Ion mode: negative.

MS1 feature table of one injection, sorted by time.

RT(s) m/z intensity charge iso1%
765 174.828 1.6e1 - -
766 279.166 1.1e1 - -
767 162.981 1.1e1 - -
767 200.853 1.3e1 - -
767 219.843 4.1e0 - -
768 170.829 2.8e1 - -
768 117.927 2.8e1 - -
768 160.844 1.9e1 - -
769 136.892 1.8e1 - -
769 183.014 1.0e1 - -
769 421.220 4.1e0 - -
770 112.984 1.0e1 - -
770 309.167 3.2e1 - -
770 168.832 2.2e1 - -
770 707.461 1.0e1 - -
771 125.932 1.5e1 - -
771 207.836 1.0e1 - -
771 146.930 9.1e0 - -
772 172.832 3.0e1 - -
772 125.876 1.7e1 - -
772 101.934 6.1e0 - -
773 173.867 6.1e0 - -
773 198.860 5.1e0 - -
773 112.981 1.2e1 - -
774 137.008 3.1e1 - -
774 161.852 1.2e1 - -
774 136.886 1.9e1 - -
774 127.869 1.2e1 - -
774 177.845 4.1e0 - -
775 709.462 7.1e0 - -
775 132.871 5.3e0 - -
775 681.442 4.1e0 - -
776 183.014 1.1e1 - -
776 118.998 5.4e0 - -
776 129.865 4.1e0 - -
776 815.492 2.3e1 - -
776 168.837 2.2e1 - -
776 518.959 1.0e1 - -
777 309.174 3.5e1 - -
777 100.930 3.4e1 - -
777 136.888 1.7e1 - -
777 263.156 1.5e1 - -
777 312.170 1.3e1 - -
777 141.864 8.1e0 - -
777 832.475 5.1e0 - -
778 164.838 8.8e0 - -
778 421.206 8.1e0 - -
779 161.861 1.5e1 - -
779 174.827 1.4e1 - -
779 125.929 1.3e1 - -
779 134.892 3.1e1 - -
779 310.177 7.1e0 - -
780 279.162 1.3e1 - -
780 102.950 1.3e1 - -
780 405.269 2.0e1 - -
781 112.984 8.1e0 - -
782 160.841 1.5e1 - -
782 816.497 9.1e0 - -
782 153.865 4.1e0 - -
782 199.847 1.2e1 - -
782 127.867 8.6e0 - -
783 293.175 6.1e0 - -
783 172.833 3.0e1 - -
783 683.470 7.1e0 - -
783 178.980 7.1e0 - -
784 486.293 1.9e1 - -
784 159.866 1.1e1 - -
784 815.470 1.1e1 - -
784 143.994 6.1e0 - -
785 179.842 5.9e0 - -
785 146.907 3.0e0 - -
786 125.876 1.8e1 - -
786 195.815 1.4e1 - -
786 200.853 9.1e0 - -
786 405.263 2.7e1 - -
786 299.252 1.4e1 - -
786 167.868 5.1e0 - -
787 118.928 1.0e1 - -
787 163.865 8.1e0 - -
787 155.867 7.1e0 - -
787 123.902 6.7e0 - -
788 101.933 8.8e0 - -
789 162.838 1.8e1 - -
789 206.976 8.9e0 - -
789 168.840 1.9e1 - -
790 172.830 3.1e1 - -
790 199.850 2.1e1 - -
790 174.827 1.5e1 - -
790 312.169 1.1e1 - -
790 264.170 7.1e0 - -
790 165.861 4.1e0 - -
791 137.007 3.3e1 - -
791 168.835 2.0e1 - -
791 113.923 8.1e0 - -
791 164.833 7.1e0 - -
792 153.874 9.5e0 - -
792 118.991 7.6e0 - -
792 114.936 1.6e1 - -
792 141.868 5.1e0 - -
793 125.925 1.8e1 - -
793 102.929 7.6e0 - -
793 162.842 2.1e1 - -
793 118.926 9.1e0 - -
794 815.493 1.5e1 - -
794 195.812 2.0e1 - -
794 114.931 1.0e1 - -
794 208.817 9.1e0 - -
794 279.162 8.6e0 - -
794 817.476 6.1e0 - -
794 134.988 6.1e0 - -
795 263.163 2.7e1 - -
796 197.858 6.9e0 - -
796 486.284 2.7e1 - -
797 102.945 1.6e1 - -
797 160.844 1.3e1 - -
797 127.871 1.1e1 - -
797 113.934 6.1e0 - -
797 407.241 6.1e0 - -
797 926.222 4.1e0 - -
797 151.878 5.0e0 - -
798 311.160 2.8e1 1 14
798 188.853 5.1e0 - -
798 405.266 2.5e1 - -
798 421.211 5.1e0 - -
799 197.805 2.2e1 - -
799 141.866 5.1e0 - -
799 138.886 8.1e0 - -
799 123.903 5.1e0 - -
799 103.916 5.1e0 - -
800 199.851 1.8e1 - -
800 831.469 7.1e0 - -
800 309.171 3.4e1 - -
800 144.921 1.3e1 - -
801 817.485 9.0e0 - -
801 145.933 6.4e0 - -
801 177.843 3.0e0 - -
801 125.929 1.8e1 - -
802 174.861 1.1e1 - -
802 208.818 8.1e0 - -
802 183.016 7.5e0 - -
803 311.165 2.1e1 - -
803 102.949 1.6e1 - -
804 118.925 1.3e1 - -
804 176.842 8.9e0 - -
804 170.835 3.3e1 - -
804 832.486 8.7e0 - -
805 161.866 1.3e1 - -
805 114.936 1.2e1 - -
805 183.012 1.1e1 - -
805 120.899 3.1e0 - -
806 163.867 7.8e0 - -
806 270.859 7.1e0 - -
807 125.871 9.1e0 - -
807 127.872 8.1e0 - -
807 136.891 2.1e1 - -
807 309.182 1.1e1 - -
808 125.928 2.2e1 - -
808 101.936 1.2e1 - -
808 118.898 5.1e0 - -
809 176.856 7.4e0 - -
810 325.179 1.8e1 - -
810 184.860 8.1e0 - -
810 637.153 6.1e0 - -
810 125.874 9.8e0 - -
810 816.506 9.1e0 - -
811 161.864 1.2e1 - -
811 134.988 5.1e0 - -
811 200.849 8.1e0 - -
811 178.864 8.1e0 - -
812 405.261 2.8e1 - -
812 168.837 3.1e1 - -
812 683.477 1.1e1 - -
812 113.929 7.5e0 - -
812 141.865 3.0e0 - -
813 311.161 2.2e1 - -
813 815.506 1.7e1 - -
813 707.461 1.5e1 - -
813 127.870 1.2e1 - -
814 112.984 1.6e1 - -
814 187.846 5.1e0 - -
814 103.917 5.1e0 - -
814 144.920 1.2e1 - -
814 101.932 1.1e1 - -
814 135.894 9.1e0 - -
814 129.941 3.0e0 - -
815 118.927 1.6e1 - -
815 136.895 1.5e1 - -
815 174.871 1.2e1 - -
815 163.865 1.1e1 - -
816 125.928 2.5e1 - -
816 174.830 1.6e1 - -
816 161.868 8.1e0 - -
816 153.871 3.0e0 - -
816 146.931 6.1e0 - -
817 518.961 6.1e0 - -
817 113.923 5.1e0 - -
818 263.166 1.0e1 - -
818 145.930 7.1e0 - -
818 341.716 5.1e0 - -
819 128.928 5.1e0 - -
819 638.145 5.1e0 - -
820 170.834 3.1e1 - -
820 199.803 8.1e0 - -
820 815.494 1.7e1 - -
820 637.165 1.0e1 - -
820 127.868 7.1e0 - -
821 168.834 2.3e1 - -
821 199.853 2.2e1 - -
821 114.935 1.7e1 - -
822 172.830 2.6e1 - -
822 144.919 1.5e1 - -
822 265.142 8.1e0 - -
822 160.847 1.4e1 - -
822 167.868 6.7e0 - -
822 189.851 6.1e0 - -
823 200.853 1.6e1 - -
823 293.180 1.5e1 - -
824 113.923 8.6e0 - -
824 142.937 5.0e0 - -
825 405.265 2.8e1 - -
825 137.007 2.4e1 - -
825 743.471 9.1e0 - -
825 118.927 8.1e0 - -
827 114.928 1.5e1 - -
827 206.970 8.8e0 - -
827 125.868 1.1e1 - -
827 183.016 1.1e1 - -
827 113.927 1.0e1 - -
828 829.423 3.0e0 - -
829 168.834 2.4e1 - -
829 708.463 1.2e1 - -
829 816.495 5.1e0 - -
829 123.896 5.1e0 - -
829 542.753 3.0e0 - -
829 353.198 2.4e1 - -
829 112.989 1.5e1 - -
829 118.989 6.1e0 - -
830 741.478 1.6e1 - -
830 216.851 1.3e1 - -
830 160.842 1.1e1 - -
831 120.908 4.1e0 - -
831 162.847 1.2e1 - -
832 168.837 2.4e1 - -
832 713.172 1.2e1 - -
832 142.940 5.1e0 - -
832 118.928 1.4e1 - -
832 184.867 7.1e0 - -
832 157.861 4.1e0 - -
833 174.868 1.1e1 - -
833 208.819 7.4e0 - -
833 123.906 7.1e0 - -
833 198.866 4.1e0 - -
834 485.288 3.3e1 - -
834 144.920 1.7e1 - -
834 162.840 1.3e1 - -
834 684.466 3.5e0 - -
835 713.179 1.2e1 - -
835 125.927 2.6e1 - -
835 114.931 1.6e1 - -
836 353.195 2.7e1 - -
836 178.860 9.7e0 - -
836 206.823 5.1e0 - -
836 407.270 5.1e0 - -
837 118.010 4.1e0 - -
837 816.477 1.0e1 - -
837 135.895 8.1e0 - -
838 542.723 7.1e0 - -
838 1126.282 4.1e0 - -
838 200.857 2.1e1 - -
838 163.866 7.1e0 - -
838 183.019 6.1e0 - -
839 172.833 3.1e1 - -
839 201.851 8.7e0 - -
840 293.180 1.4e1 - -
840 113.931 9.1e0 - -
840 339.208 6.8e0 - -
840 709.464 1.3e1 - -
841 137.012 2.4e1 - -
841 168.837 2.3e1 - -
841 713.170 1.3e1 - -
842 815.492 2.2e1 - -
842 118.928 1.4e1 - -
842 167.866 5.1e0 - -
842 273.783 4.1e0 - -
843 183.854 5.1e0 - -
843 114.934 1.7e1 - -
843 486.274 1.1e1 - -
844 162.838 8.1e0 - -
844 790.524 3.0e0 - -
844 485.288 2.7e1 - -
844 744.464 5.1e0 - -
845 172.828 2.5e1 - -
845 176.854 1.2e1 - -
845 197.848 1.2e1 - -
845 125.928 2.5e1 - -
845 144.921 2.0e1 - -
845 208.822 1.8e1 - -
846 127.870 5.6e0 - -
847 138.867 8.4e0 - -
847 199.849 2.5e1 - -
847 114.932 1.7e1 - -
847 162.845 6.0e0 - -
847 501.125 4.1e0 - -
848 144.918 2.3e1 - -
848 112.988 1.4e1 - -
849 684.471 8.1e0 - -
849 518.952 5.1e0 - -
849 486.284 9.1e0 - -
850 713.155 1.4e1 - -
850 708.462 1.3e1 - -
850 344.866 9.7e0 - -
851 637.148 1.3e1 - -
851 457.787 6.1e0 - -
851 299.770 5.1e0 - -
851 270.860 5.1e0 - -
851 101.930 1.6e1 - -
851 197.815 1.0e1 - -
851 167.866 6.1e0 - -
852 113.927 1.6e1 - -
852 142.943 7.1e0 - -
852 339.188 7.1e0 - -
853 485.272 3.1e1 - -
853 411.256 8.1e0 - -
853 1030.288 4.1e0 - -
855 136.888 2.5e1 - -
855 741.467 1.7e1 - -
855 114.937 1.3e1 - -
855 353.196 1.6e1 - -
855 101.934 1.3e1 - -
855 118.902 7.1e0 - -
855 123.904 6.1e0 - -
856 714.185 9.1e0 - -
856 113.932 8.1e0 - -
856 174.829 2.2e1 - -
856 184.864 1.1e1 - -
856 326.194 7.1e0 - -
857 406.271 1.1e1 - -
857 159.869 8.8e0 - -
857 272.783 8.1e0 - -
857 102.951 7.4e0 - -
857 405.261 2.9e1 - -
858 180.858 8.4e0 - -
858 276.785 4.1e0 - -
859 683.470 1.0e1 - -
859 339.199 9.8e0 - -
859 195.813 9.5e0 - -
860 162.834 8.1e0 - -
861 353.202 2.7e1 - -
861 132.870 7.1e0 - -
861 745.533 5.4e0 - -
862 101.931 2.0e1 - -
862 128.932 6.1e0 - -
863 397.217 1.0e1 - -
864 421.219 1.7e1 - -
864 113.927 1.4e1 - -
864 182.879 7.4e0 - -
864 136.894 2.7e1 - -
865 144.925 3.0e1 - -
865 160.840 6.1e0 - -
866 112.984 1.3e1 - -
866 326.190 7.4e0 - -
867 113.930 1.7e1 - -
867 178.857 8.1e0 - -
868 353.198 2.1e1 - -
868 174.869 1.5e1 - -
868 183.011 6.1e0 - -
868 405.264 2.6e1 - -
868 137.007 2.1e1 - -
869 397.227 1.5e1 - -
869 216.851 1.3e1 - -
869 713.173 1.7e1 - -
869 816.465 8.1e0 - -
870 101.931 1.6e1 - -
871 118.929 1.3e1 - -
871 172.831 3.0e1 - -
872 743.474 1.0e1 - -
873 114.934 2.5e1 - -
873 234.819 1.0e1 - -
875 197.851 1.1e1 - -
875 707.459 2.9e1 - -
875 743.458 1.1e1 - -
877 272.785 8.1e0 - -
878 421.221 1.7e1 - -
878 707.479 3.3e1 - -
878 485.278 2.9e1 - -
879 118.906 1.5e1 - -
879 118.934 9.9e0 - -
879 123.902 8.1e0 - -
879 167.868 6.1e0 - -
880 144.924 3.0e1 - -
880 409.240 2.0e1 1 40
880 210.823 1.1e1 - -
880 481.331 7.1e0 - -
880 174.865 2.4e1 - -
881 160.841 1.0e1 - -
882 102.937 1.4e1 - -
883 113.924 1.8e1 - -
883 118.925 1.6e1 - -
883 270.862 8.1e0 - -
883 683.466 1.7e1 - -
